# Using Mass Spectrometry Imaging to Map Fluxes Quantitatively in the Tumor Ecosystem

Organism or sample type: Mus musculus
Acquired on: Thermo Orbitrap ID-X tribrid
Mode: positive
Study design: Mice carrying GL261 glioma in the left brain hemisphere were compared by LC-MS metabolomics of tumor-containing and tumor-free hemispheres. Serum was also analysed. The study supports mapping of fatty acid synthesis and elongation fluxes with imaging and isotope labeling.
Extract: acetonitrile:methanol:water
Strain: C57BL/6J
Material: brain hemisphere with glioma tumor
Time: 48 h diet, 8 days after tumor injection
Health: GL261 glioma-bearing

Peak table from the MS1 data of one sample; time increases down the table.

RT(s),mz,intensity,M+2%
27,202.078,5.0e3,-
35,144.982,6.1e4,-
35,212.092,4.1e4,-
35,122.095,2.6e4,-
35,136.062,1.9e4,-
35,144.980,8.7e3,-
35,95.060,6.2e3,-
37,171.113,5.2e4,-
37,91.028,4.5e4,-
37,239.139,4.4e4,-
37,104.037,4.2e4,-
37,127.073,2.8e4,-
37,104.071,2.7e4,-
37,130.159,2.6e4,-
37,194.085,2.5e4,-
37,146.980,2.4e4,-
37,550.629,2.1e4,-
37,138.091,1.7e4,-
37,190.107,1.5e4,-
37,123.055,1.3e4,-
37,202.180,1.2e4,-
37,158.154,1.1e4,-
37,104.036,8.6e3,-
37,90.021,8.0e3,-
37,83.060,7.2e3,-
37,163.133,6.3e3,-
37,226.180,5.3e3,-
37,132.102,5.2e3,-
37,118.065,5.1e3,-
37,195.123,5.0e3,-
37,131.118,3.3e3,-
39,304.300,4.3e4,-
39,268.104,1.2e4,-
39,333.335,1.2e4,-
39,132.056,1.1e4,-
39,106.053,1.1e4,-
39,151.061,3.2e3,-
41,93.060,4.1e4,-
41,672.342,4.1e4,-
41,599.504,3.7e4,-
42,887.564,5.3e4,-
44,880.513,5.8e4,-
46,294.861,7.8e4,-
46,820.586,7.6e4,-
46,299.162,6.8e4,-
46,92.509,5.0e4,-
47,778.539,6.4e4,-
47,821.624,5.8e4,-
47,730.575,5.6e4,-
47,87.511,4.8e4,-
47,87.735,4.3e4,-
47,89.954,3.8e4,-
47,536.166,3.7e4,-
49,720.590,7.6e4,-
49,754.538,7.1e4,-
49,84.397,6.3e4,-
49,91.029,5.9e4,-
49,190.396,5.4e4,-
49,105.045,5.3e4,-
49,512.416,4.9e4,-
49,81.506,4.8e4,-
49,114.066,4.6e4,-
49,430.243,4.6e4,-
49,810.681,4.1e4,-
49,334.729,3.1e4,-
51,267.172,8.0e4,-
51,444.332,5.6e4,-
51,249.112,5.6e4,-
51,484.384,5.5e4,-
51,740.464,5.2e4,-
51,184.070,4.3e4,-
51,424.363,3.6e4,-
51,540.363,3.5e4,-
52,334.764,7.3e4,-
52,504.348,5.7e4,-
52,345.154,5.3e4,-
54,244.191,7.5e4,-
54,119.049,6.4e4,-
54,316.206,5.3e4,-
54,678.506,4.7e4,-
54,263.091,4.7e4,-
54,127.039,4.2e4,-
54,237.112,4.1e4,-
54,389.923,4.1e4,-
54,345.238,3.8e4,-
54,96.794,3.6e4,-
56,533.326,7.7e4,-
56,221.175,6.8e4,-
56,466.329,6.3e4,-
56,214.180,6.2e4,-
56,379.249,6.1e4,-
56,265.107,6.1e4,-
56,115.075,5.5e4,-
56,401.261,4.7e4,-
56,264.180,4.4e4,-
56,159.080,3.9e4,-
56,413.177,3.7e4,-
56,93.040,3.0e4,-
57,452.374,7.1e4,-
57,550.387,5.5e4,-
57,101.060,2.5e4,-
57,99.080,2.1e4,-
59,446.327,6.9e4,-
61,444.368,7.3e4,-
61,422.327,5.9e4,-
61,482.360,5.5e4,-
61,399.358,4.3e4,-
61,230.248,4.2e4,-
61,436.725,3.9e4,-
61,412.342,3.5e4,-
61,278.185,2.9e4,-
62,453.344,7.7e4,-
62,468.309,6.5e4,-
62,368.280,6.0e4,-
62,510.355,3.5e4,-
64,133.085,6.1e4,-
64,138.091,5.7e4,-
64,202.180,2.4e4,-
64,754.537,2.1e4,-
66,212.091,7.6e4,-
66,616.177,6.5e4,-
66,114.066,6.4e4,-
66,144.982,5.8e4,-
66,80.049,5.3e4,-
66,198.053,4.9e4,-
66,298.097,4.3e4,-
66,130.086,3.1e4,-
66,806.536,2.9e4,-
66,88.112,1.9e4,-
66,84.621,1.6e4,-
68,123.053,5.1e4,-
68,130.050,4.2e4,-
68,146.980,4.1e4,-
68,136.062,3.6e4,-
68,662.572,2.6e4,-
68,276.180,2.1e4,-
68,121.966,1.8e4,-
69,812.545,2.6e4,-
69,90.091,2.1e4,-
69,185.128,2.1e4,-
69,112.051,1.9e4,-
69,116.071,1.7e4,-
69,831.572,1.5e4,-
69,234.077,1.5e4,-
69,816.646,1.5e4,-
69,154.050,1.1e4,-
69,74.096,9.0e3,-
69,190.396,8.5e3,-
71,173.478,5.5e4,-
71,210.134,1.5e4,-
71,779.577,1.3e4,-
71,812.654,1.2e4,-
71,239.079,1.1e4,-
73,550.629,4.1e4,-
73,218.139,2.7e4,-
73,838.563,2.5e4,-
73,119.060,2.0e4,-
73,663.575,1.1e4,-
73,121.086,8.5e3,-
73,791.562,8.1e3,-
73,371.315,8.0e3,-
73,781.593,6.9e3,-
77,96.044,2.4e4,-
77,124.052,1.9e4,-
77,116.143,1.7e4,-
77,153.066,1.6e4,-
77,133.063,9.3e3,-
77,770.604,6.8e3,-
77,244.191,5.5e3,-
79,119.060,2.7e4,-
79,93.040,2.4e4,-
79,509.228,1.6e4,-
79,196.126,1.3e4,-
79,701.559,7.4e3,-
79,509.241,5.6e3,-
81,202.180,1.9e4,-
81,171.149,1.1e4,-
81,526.361,9.1e3,-
81,199.180,8.8e3,-
83,124.057,3.6e4,-
83,88.112,2.0e4,-
83,806.545,8.4e3,-
85,226.180,1.6e4,-
85,113.107,7.6e3,-
85,107.060,6.1e3,-
86,184.169,1.8e4,-
88,114.091,2.2e4,-
88,90.091,1.6e4,-
88,105.070,1.2e4,-
88,96.044,1.0e4,-
88,113.071,3.3e3,-
90,123.080,8.5e3,-
90,86.060,7.3e3,-
90,152.100,6.7e3,-
92,79.041,5.5e4,-
92,192.159,2.0e4,-
92,130.086,1.9e4,-
92,735.551,6.2e3,-
92,173.079,3.7e3,-
94,102.128,5.9e4,-
94,91.028,3.7e4,-
94,184.170,2.1e4,-
94,322.274,1.8e4,-
94,106.053,1.5e4,-
94,104.071,1.5e4,-
94,133.063,1.1e4,-
94,102.091,1.0e4,-
94,333.334,8.2e3,-
94,536.165,7.6e3,-
94,116.037,6.0e3,-
94,748.585,5.9e3,-
94,522.340,5.4e3,-
94,754.569,4.8e3,-
94,810.567,4.6e3,-
96,304.300,3.6e4,-
96,138.091,3.2e4,-
96,763.604,2.4e4,-
96,146.980,2.3e4,-
96,194.084,1.2e4,-
96,550.387,7.6e3,-
96,323.277,6.8e3,-
96,801.664,6.7e3,-
96,170.117,4.6e3,-
96,86.096,4.3e3,-
96,115.075,4.1e3,-
96,125.107,4.1e3,-
98,123.080,9.0e3,-
98,826.677,7.7e3,-
98,151.061,6.6e3,-
98,400.244,6.5e3,-
98,88.076,6.4e3,-
98,695.359,6.2e3,-
100,136.111,1.8e4,-
100,132.056,1.6e4,-
100,116.143,1.6e4,-
100,106.052,1.5e4,-
100,838.550,1.3e4,-
100,828.692,1.2e4,-
100,90.055,7.0e3,-
100,530.324,5.8e3,-
100,533.325,5.8e3,-
100,128.082,4.3e3,-
100,230.248,4.1e3,-
100,80.037,3.8e3,-
102,104.037,4.4e4,-
102,130.159,3.4e4,-
102,91.054,1.8e4,-
102,569.343,1.0e4,-
102,83.060,9.4e3,-
102,206.154,7.0e3,-
102,94.065,5.4e3,-
103,526.293,7.7e4,5
103,544.340,5.7e4,-
103,146.980,2.8e4,-
103,466.329,2.3e4,-
103,340.259,1.2e4,-
103,800.661,1.1e4,-
103,583.324,1.1e4,-
103,111.055,8.4e3,-
103,107.060,8.3e3,-
103,288.253,8.1e3,-
103,426.349,7.7e3,-
103,164.084,6.7e3,-
103,570.282,6.2e3,-
105,665.583,3.9e4,16
105,464.314,3.8e4,-
105,651.567,1.2e4,-
105,202.180,1.1e4,-
105,691.598,1.0e4,-
105,425.346,1.0e4,-
105,74.096,7.5e3,-
105,422.327,7.4e3,-
105,601.335,7.0e3,-
105,102.091,6.8e3,-
105,193.133,4.6e3,-
105,192.138,4.3e3,-
107,144.982,7.2e4,-
107,398.327,7.0e4,27
107,136.112,6.8e4,-
107,227.175,5.7e4,-
107,502.293,5.3e4,-
107,138.091,4.6e4,-
107,438.298,4.3e4,-
107,100.076,3.5e4,-
107,520.340,3.5e4,48
107,212.092,3.4e4,-
107,280.264,2.7e4,-
107,453.344,2.5e4,-
107,114.065,2.4e4,-
107,206.137,1.4e4,-
107,510.355,1.2e4,-
107,111.055,7.7e3,-
107,188.070,7.3e3,-
107,84.621,4.8e3,-
109,416.337,5.4e4,-
109,494.324,5.4e4,-
109,239.139,4.7e4,-
109,468.309,4.1e4,-
109,298.274,4.0e4,-
109,91.054,3.8e4,-
109,442.353,3.7e4,-
109,444.368,3.5e4,-
109,130.159,3.1e4,-
109,130.085,2.8e4,-
109,482.360,2.7e4,-
109,414.322,2.7e4,-
109,368.280,2.3e4,-
109,394.295,1.5e4,-
109,436.725,1.4e4,-
109,121.966,1.3e4,-
109,385.343,1.3e4,-
109,440.313,1.3e4,-
109,118.086,1.2e4,-
109,199.181,1.1e4,-
109,124.087,1.0e4,-
109,86.096,1.0e4,-
109,508.376,9.1e3,-
109,356.279,9.0e3,-
109,132.102,8.2e3,-
109,124.076,7.3e3,-
109,246.206,7.3e3,-
109,123.964,5.5e3,-
109,110.060,5.1e3,-
109,117.032,4.8e3,-
111,173.478,7.4e4,-
111,96.044,7.2e4,-
111,635.159,6.9e4,-
111,441.333,6.1e4,-
111,105.045,5.9e4,-
111,150.055,5.6e4,-
111,203.139,4.5e4,-
111,136.062,4.5e4,-
111,326.208,4.4e4,-
111,161.092,4.3e4,-
111,93.045,3.6e4,-
111,168.066,3.4e4,-
111,619.164,3.3e4,-
111,358.259,3.1e4,-
111,153.064,3.0e4,-
111,342.264,2.8e4,-
111,125.060,2.7e4,-
111,272.186,2.5e4,-
111,118.065,2.5e4,-
111,166.086,2.3e4,-
111,310.222,2.1e4,-
111,302.305,1.9e4,-
111,152.071,1.8e4,-
111,83.060,1.4e4,-
111,106.053,1.3e4,-
111,132.056,1.2e4,-
111,95.060,1.1e4,-
111,228.123,8.7e3,-
111,234.177,8.6e3,-
111,112.076,8.4e3,-
111,125.071,7.7e3,-
111,75.010,5.7e3,-
113,657.235,4.4e4,-
113,102.055,8.2e3,-
113,257.149,5.5e3,-
114,380.256,5.9e4,-
114,382.272,1.6e4,-
114,90.055,1.3e4,-
114,145.134,1.3e4,-
114,284.186,6.8e3,-
116,184.096,3.8e4,-
116,174.112,5.4e3,-
116,175.107,4.6e3,-
118,90.055,2.4e4,-
118,171.076,2.2e4,-
118,142.086,1.4e4,-
118,106.053,1.3e4,-
118,116.143,1.2e4,-
118,118.086,1.1e4,-
118,324.092,1.1e4,-
118,121.086,8.8e3,-
118,100.076,8.0e3,-
118,90.021,7.2e3,-
118,92.032,6.7e3,-
118,160.097,4.6e3,-
118,163.133,4.5e3,-
118,780.553,4.3e3,-
118,113.060,3.8e3,-
118,725.531,3.1e3,-
118,93.034,3.0e3,-
118,214.099,2.9e3,-
120,242.100,4.7e4,-
120,181.064,7.8e3,-
120,111.055,7.2e3,-
120,141.066,5.9e3,-
120,246.114,5.1e3,-
120,829.695,4.0e3,-
120,126.066,3.9e3,-
120,791.562,2.7e3,-
122,114.091,1.6e4,-
122,318.135,1.3e4,-
122,189.123,1.0e4,-
122,74.096,7.3e3,-
122,775.546,5.9e3,-
122,838.631,4.4e3,-
122,313.176,2.9e3,-
